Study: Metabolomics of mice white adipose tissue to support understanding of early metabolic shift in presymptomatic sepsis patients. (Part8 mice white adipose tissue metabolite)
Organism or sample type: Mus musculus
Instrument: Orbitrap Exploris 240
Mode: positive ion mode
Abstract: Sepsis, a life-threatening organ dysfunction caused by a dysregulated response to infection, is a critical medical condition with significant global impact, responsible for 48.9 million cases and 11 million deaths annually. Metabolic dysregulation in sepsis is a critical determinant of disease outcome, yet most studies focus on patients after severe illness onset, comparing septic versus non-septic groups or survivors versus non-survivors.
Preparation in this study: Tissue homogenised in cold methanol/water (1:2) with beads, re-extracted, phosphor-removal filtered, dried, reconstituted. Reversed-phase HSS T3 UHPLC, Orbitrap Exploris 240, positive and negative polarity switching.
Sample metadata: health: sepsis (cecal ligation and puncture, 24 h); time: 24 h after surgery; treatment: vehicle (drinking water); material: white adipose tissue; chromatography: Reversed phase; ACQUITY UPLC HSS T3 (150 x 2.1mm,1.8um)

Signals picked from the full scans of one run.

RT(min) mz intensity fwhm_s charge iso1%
0.04 132.958 9.7e5 3 - -
0.11 150.969 1.0e6 5 - -
0.12 104.963 2.9e5 27 - -
0.13 191.972 3.0e5 59 - -
0.14 118.086 9.8e5 4 - -
0.14 163.977 2.6e5 21 - -
0.16 117.959 1.2e6 13 - -
0.18 96.982 2.1e5 38 - -
0.18 81.954 1.9e5 32 - -
0.20 118.086 9.1e5 5 - -
0.20 79.956 4.0e5 36 - -
0.21 173.029 2.6e5 23 - -
0.25 159.013 8.1e5 31 - -
0.28 132.958 9.8e5 4 - -
0.28 118.086 8.6e5 4 - -
0.37 118.086 8.4e5 3 - -
0.37 431.819 5.2e5 38 - -
0.37 400.800 2.0e5 45 - -
0.42 117.959 1.5e6 17 - -
0.44 118.086 8.8e5 7 - -
0.65 462.825 3.3e5 42 - -
0.68 118.086 9.1e5 12 - -
0.86 89.964 7.1e5 15 - -
0.86 135.969 4.1e5 48 - -
0.87 118.086 8.1e5 10 - -
0.87 264.873 2.9e5 53 - -
0.87 263.889 2.4e5 50 - -
0.89 112.111 3.9e5 2 - -
0.90 117.959 1.6e6 24 - -
0.90 73.969 3.8e5 37 - -
0.90 71.073 1.9e5 3 - -
0.92 449.078 1.6e6 3 1 17
0.92 112.112 1.6e6 3 1 5
0.92 265.145 1.6e6 4 1 12
0.92 293.119 1.4e6 4 1 14
0.92 130.142 1.2e6 3 1 6
0.92 256.134 9.5e5 3 - -
0.92 259.143 5.7e5 3 1 13
0.92 217.239 5.3e5 3 - -
0.92 301.153 2.7e5 3 - -
